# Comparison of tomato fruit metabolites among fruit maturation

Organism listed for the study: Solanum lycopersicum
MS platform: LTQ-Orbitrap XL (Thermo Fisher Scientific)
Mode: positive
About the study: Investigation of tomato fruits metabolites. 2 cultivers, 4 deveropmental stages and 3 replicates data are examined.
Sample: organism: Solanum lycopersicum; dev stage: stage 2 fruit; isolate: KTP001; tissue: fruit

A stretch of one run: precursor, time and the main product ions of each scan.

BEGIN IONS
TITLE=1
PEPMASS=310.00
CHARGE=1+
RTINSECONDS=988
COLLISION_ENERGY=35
113.97 4
201.99 4
203.93 8
243.93 16
245.99 33
246.97 4
267.91 32
282.00 100
292.05 6
309.92 99
END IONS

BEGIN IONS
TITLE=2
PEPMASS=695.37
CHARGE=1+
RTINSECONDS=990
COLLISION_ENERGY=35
222.01 67
293.12 100
457.16 34
474.18 65
513.23 19
531.29 70
532.32 12
677.23 14
678.30 42
679.38 11
END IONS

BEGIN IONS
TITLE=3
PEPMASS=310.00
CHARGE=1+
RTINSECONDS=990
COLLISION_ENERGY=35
203.84 9
243.90 14
245.27 5
245.95 30
247.01 6
267.87 36
281.93 84
291.88 7
293.05 5
309.91 100
END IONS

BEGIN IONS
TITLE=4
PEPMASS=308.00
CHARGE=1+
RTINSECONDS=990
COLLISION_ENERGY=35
201.86 13
208.21 3
208.96 3
243.91 49
245.05 9
265.89 38
279.92 74
290.03 9
290.95 3
307.92 100
END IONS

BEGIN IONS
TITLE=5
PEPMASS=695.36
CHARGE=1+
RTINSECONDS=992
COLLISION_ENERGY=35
221.90 78
293.12 100
294.11 9
457.18 33
474.20 62
513.25 18
531.28 71
677.45 15
678.32 36
679.36 8
END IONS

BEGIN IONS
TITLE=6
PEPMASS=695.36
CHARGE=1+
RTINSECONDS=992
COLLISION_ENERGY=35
222.00 96
223.03 42
293.14 100
294.04 78
458.18 43
474.32 44
475.22 80
532.23 95
678.35 27
679.28 76
END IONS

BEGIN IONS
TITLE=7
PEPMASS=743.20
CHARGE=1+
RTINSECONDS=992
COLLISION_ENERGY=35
302.94 100
435.08 5
448.90 6
464.91 15
596.90 11
610.91 33
END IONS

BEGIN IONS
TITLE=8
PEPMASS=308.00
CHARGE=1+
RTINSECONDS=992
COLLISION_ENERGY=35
174.90 3
201.84 12
207.95 5
209.06 4
243.89 45
244.92 7
265.89 39
279.88 82
290.15 7
307.92 100
END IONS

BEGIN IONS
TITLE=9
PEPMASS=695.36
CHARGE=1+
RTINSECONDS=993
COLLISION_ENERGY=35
222.03 68
293.14 100
457.16 32
474.15 62
475.33 10
513.22 22
531.24 75
532.37 10
677.51 13
678.28 42
END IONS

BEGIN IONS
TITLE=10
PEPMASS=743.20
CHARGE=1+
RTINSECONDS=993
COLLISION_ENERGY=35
302.95 100
434.99 6
449.03 5
464.95 14
597.05 9
610.95 25
END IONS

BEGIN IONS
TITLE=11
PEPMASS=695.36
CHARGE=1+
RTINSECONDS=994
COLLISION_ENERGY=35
222.06 86
223.02 44
293.16 100
294.09 75
458.18 40
474.16 38
475.21 74
531.24 29
532.24 88
679.30 67
END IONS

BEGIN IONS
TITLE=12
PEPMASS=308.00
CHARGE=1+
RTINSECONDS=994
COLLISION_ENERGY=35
201.77 11
208.03 5
208.94 4
243.93 51
244.93 8
265.84 38
279.85 86
280.86 4
290.01 10
307.88 100
END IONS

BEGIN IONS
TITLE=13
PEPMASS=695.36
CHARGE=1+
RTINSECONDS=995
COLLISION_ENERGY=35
221.96 76
293.08 100
457.19 29
474.22 61
513.24 18
531.24 74
532.28 9
677.23 12
678.30 42
679.34 9
END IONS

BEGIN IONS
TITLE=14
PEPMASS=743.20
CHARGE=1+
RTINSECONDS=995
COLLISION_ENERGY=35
303.02 100
435.04 5
448.83 6
465.07 14
597.02 9
610.31 6
610.96 24
END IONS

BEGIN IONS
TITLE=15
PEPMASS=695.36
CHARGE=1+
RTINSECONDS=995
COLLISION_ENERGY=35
222.04 86
223.03 47
293.09 100
294.09 80
458.26 39
474.22 38
475.26 79
532.27 99
678.40 29
679.29 70
END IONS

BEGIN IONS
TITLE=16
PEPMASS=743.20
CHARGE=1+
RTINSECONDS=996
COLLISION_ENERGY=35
302.91 100
303.89 89
436.02 13
449.15 7
465.00 14
465.90 19
581.95 7
597.97 15
610.78 13
611.89 44
END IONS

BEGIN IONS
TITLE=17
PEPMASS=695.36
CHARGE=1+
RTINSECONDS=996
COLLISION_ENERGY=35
221.16 9
222.03 64
293.06 100
457.18 33
474.23 59
513.30 15
531.20 63
677.36 10
678.28 39
679.38 9
END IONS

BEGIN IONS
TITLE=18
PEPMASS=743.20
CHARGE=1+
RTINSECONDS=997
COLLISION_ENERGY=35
302.96 100
434.98 7
448.93 6
464.91 16
580.93 4
596.85 13
610.85 31
END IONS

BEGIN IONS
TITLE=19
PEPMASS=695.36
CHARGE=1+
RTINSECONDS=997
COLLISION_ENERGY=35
222.00 81
223.00 37
293.08 100
294.18 75
458.20 46
474.26 40
475.17 71
532.27 91
678.48 35
679.33 63
END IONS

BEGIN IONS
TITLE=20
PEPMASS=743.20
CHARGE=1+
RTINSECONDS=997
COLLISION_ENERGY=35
303.00 100
304.02 82
435.11 11
436.05 8
449.04 5
465.02 9
466.00 22
598.05 22
610.91 17
611.96 32
END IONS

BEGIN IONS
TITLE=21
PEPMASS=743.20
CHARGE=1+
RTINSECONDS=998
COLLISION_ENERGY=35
303.03 100
435.00 7
448.77 5
464.96 18
597.09 9
610.84 29
END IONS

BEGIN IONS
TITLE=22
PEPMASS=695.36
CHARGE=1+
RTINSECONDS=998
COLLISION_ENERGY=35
221.24 11
222.02 64
293.09 100
457.23 28
474.26 60
513.21 17
531.28 62
532.25 11
677.52 18
678.34 32
END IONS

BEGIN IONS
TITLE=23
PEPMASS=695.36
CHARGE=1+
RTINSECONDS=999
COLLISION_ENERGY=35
222.08 71
222.99 38
293.14 100
294.10 66
458.18 34
474.23 32
475.16 61
531.16 24
532.27 82
679.29 64
END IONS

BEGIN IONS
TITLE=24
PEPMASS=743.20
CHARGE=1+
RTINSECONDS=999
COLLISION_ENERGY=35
302.96 100
304.00 76
434.96 7
435.99 8
450.01 8
465.83 17
597.27 8
598.17 13
610.77 7
611.92 29
END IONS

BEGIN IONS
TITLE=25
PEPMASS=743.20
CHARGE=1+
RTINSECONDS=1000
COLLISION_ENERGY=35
303.05 100
435.04 7
448.82 4
464.89 13
596.94 10
610.80 28
END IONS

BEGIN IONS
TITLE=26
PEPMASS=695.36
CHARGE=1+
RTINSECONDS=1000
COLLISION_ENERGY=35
222.03 69
293.06 100
457.11 30
474.15 60
475.20 10
513.28 17
531.20 69
677.34 12
678.29 43
679.26 11
END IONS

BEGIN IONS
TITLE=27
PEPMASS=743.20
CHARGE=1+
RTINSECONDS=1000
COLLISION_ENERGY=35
302.98 100
304.04 89
436.01 11
448.81 6
465.12 13
465.93 18
581.84 6
598.00 13
610.90 10
611.96 37
END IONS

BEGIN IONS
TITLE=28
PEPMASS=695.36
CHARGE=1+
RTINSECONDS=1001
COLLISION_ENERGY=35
222.06 83
223.10 39
293.11 100
294.06 83
458.26 36
474.23 38
475.27 73
532.28 98
678.52 35
679.31 57
END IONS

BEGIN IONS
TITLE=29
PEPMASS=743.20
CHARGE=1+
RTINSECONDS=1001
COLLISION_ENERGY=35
302.99 100
434.98 6
449.02 4
465.04 15
597.03 8
610.81 28
END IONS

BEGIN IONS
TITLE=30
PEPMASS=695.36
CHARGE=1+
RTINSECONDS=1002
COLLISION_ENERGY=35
221.13 8
222.03 70
293.13 100
457.11 34
474.16 65
513.24 17
531.22 72
532.22 13
677.56 16
678.33 41
END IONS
